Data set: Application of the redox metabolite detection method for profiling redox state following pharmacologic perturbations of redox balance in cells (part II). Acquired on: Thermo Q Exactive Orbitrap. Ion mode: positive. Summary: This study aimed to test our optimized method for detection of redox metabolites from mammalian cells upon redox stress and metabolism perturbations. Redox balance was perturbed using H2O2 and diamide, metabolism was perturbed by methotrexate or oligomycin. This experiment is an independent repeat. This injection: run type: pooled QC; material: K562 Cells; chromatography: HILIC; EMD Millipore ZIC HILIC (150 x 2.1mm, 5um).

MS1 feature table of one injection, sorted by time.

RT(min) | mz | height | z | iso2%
8.54 | 448.051 | 7.3e5 | - | -
8.54 | 497.060 | 6.8e5 | - | -
8.54 | 501.054 | 6.7e5 | - | -
8.54 | 283.050 | 6.6e5 | - | -
8.54 | 393.050 | 5.8e5 | - | -
8.54 | 148.060 | 5.5e5 | - | -
8.54 | 391.053 | 4.9e5 | - | -
8.54 | 231.097 | 4.8e5 | - | -
8.54 | 109.028 | 4.7e5 | - | -
8.54 | 442.059 | 4.0e5 | - | -
8.54 | 257.066 | 3.9e5 | - | -
8.54 | 707.075 | 3.9e5 | - | -
8.54 | 204.087 | 3.8e5 | - | -
8.54 | 264.053 | 3.5e5 | - | -
8.54 | 395.047 | 3.5e5 | - | -
8.54 | 450.048 | 3.5e5 | - | -
8.54 | 503.051 | 3.4e5 | - | -
8.54 | 178.071 | 2.9e5 | - | -
8.54 | 191.066 | 2.7e5 | - | -
8.54 | 181.038 | 2.6e5 | - | -
8.54 | 344.041 | 2.4e5 | - | -
8.54 | 128.034 | 2.2e5 | - | -
8.54 | 721.054 | 2.1e5 | - | -
8.54 | 402.218 | 2.0e5 | - | -
8.54 | 495.063 | 2.0e5 | - | -
8.54 | 289.041 | 1.9e5 | - | -
8.54 | 99.044 | 1.8e5 | - | -
8.54 | 157.013 | 1.7e5 | - | -
8.54 | 115.957 | 1.3e5 | - | -
8.54 | 212.081 | 1.2e5 | - | -
8.54 | 253.079 | 1.2e5 | - | -
8.54 | 136.076 | 9.2e4 | - | -
8.58 | 230.095 | 9.9e5 | - | -
8.58 | 287.044 | 8.1e5 | - | -
8.58 | 292.102 | 7.2e5 | - | -
8.58 | 194.085 | 6.9e5 | - | -
8.58 | 414.177 | 5.1e5 | - | -
8.58 | 317.182 | 4.4e5 | - | -
8.58 | 761.587 | 3.8e5 | - | -
8.58 | 355.170 | 3.4e5 | - | -
8.58 | 386.146 | 3.3e5 | - | -
8.58 | 360.140 | 3.1e5 | - | -
8.58 | 951.155 | 3.1e5 | - | -
8.58 | 275.135 | 3.0e5 | - | -
8.58 | 389.056 | 2.9e5 | - | -
8.58 | 213.094 | 2.9e5 | - | -
8.58 | 207.097 | 2.0e5 | - | -
8.58 | 416.225 | 1.8e5 | - | -
8.58 | 328.113 | 1.8e5 | - | -
8.58 | 458.236 | 1.7e5 | - | -
8.58 | 244.118 | 1.5e5 | - | -
8.58 | 119.086 | 1.5e5 | - | -
8.58 | 273.108 | 1.3e5 | - | -
8.61 | 219.026 | 9.1e5 | - | -
8.61 | 229.079 | 8.8e5 | - | -
8.61 | 221.063 | 5.4e5 | - | -
8.61 | 390.105 | 5.0e5 | - | -
8.61 | 84.044 | 3.8e5 | - | -
8.61 | 193.095 | 3.4e5 | - | -
8.61 | 332.147 | 3.4e5 | - | -
8.61 | 950.709 | 2.8e5 | - | -
8.61 | 248.017 | 1.1e5 | - | -
8.65 | 138.066 | 9.0e5 | - | -
8.65 | 446.159 | 7.0e5 | - | -
8.65 | 157.074 | 6.8e5 | - | -
8.65 | 178.059 | 4.8e5 | - | -
8.65 | 462.146 | 1.6e5 | - | -
8.68 | 259.107 | 9.5e5 | - | -
8.68 | 336.087 | 6.5e5 | - | -
8.68 | 196.064 | 4.4e5 | - | -
8.68 | 308.114 | 1.4e5 | - | -
8.72 | 125.000 | 7.8e5 | - | -
8.72 | 187.126 | 3.5e5 | - | -
8.72 | 98.984 | 3.2e5 | - | -
8.75 | 612.170 | 9.3e5 | - | -
8.75 | 87.055 | 8.2e5 | - | -
8.75 | 132.091 | 5.4e5 | - | -
8.75 | 290.134 | 5.1e5 | - | -
8.75 | 249.155 | 2.8e5 | - | -
8.79 | 264.143 | 9.7e5 | - | -
8.79 | 72.056 | 9.7e5 | - | -
8.79 | 131.870 | 5.7e5 | - | -
8.79 | 420.319 | 5.6e5 | - | -
8.83 | 87.079 | 7.2e5 | - | -
8.83 | 154.059 | 6.7e5 | - | -
8.86 | 115.070 | 5.1e5 | - | -
8.86 | 132.285 | 4.6e5 | - | -
8.86 | 136.048 | 3.5e5 | - | -
8.90 | 950.820 | 6.9e5 | - | -
8.90 | 951.153 | 4.7e5 | - | -
8.90 | 94.062 | 3.7e5 | - | -
8.90 | 330.008 | 3.5e5 | - | -
8.90 | 343.154 | 2.4e5 | - | -
8.93 | 143.995 | 3.9e5 | - | -
8.93 | 98.984 | 2.7e5 | - | -
8.97 | 157.074 | 1.0e6 | - | -
8.97 | 234.077 | 8.2e5 | - | -
8.97 | 391.101 | 6.9e5 | - | -
8.97 | 162.076 | 6.0e5 | - | -
8.97 | 118.079 | 5.7e5 | - | -
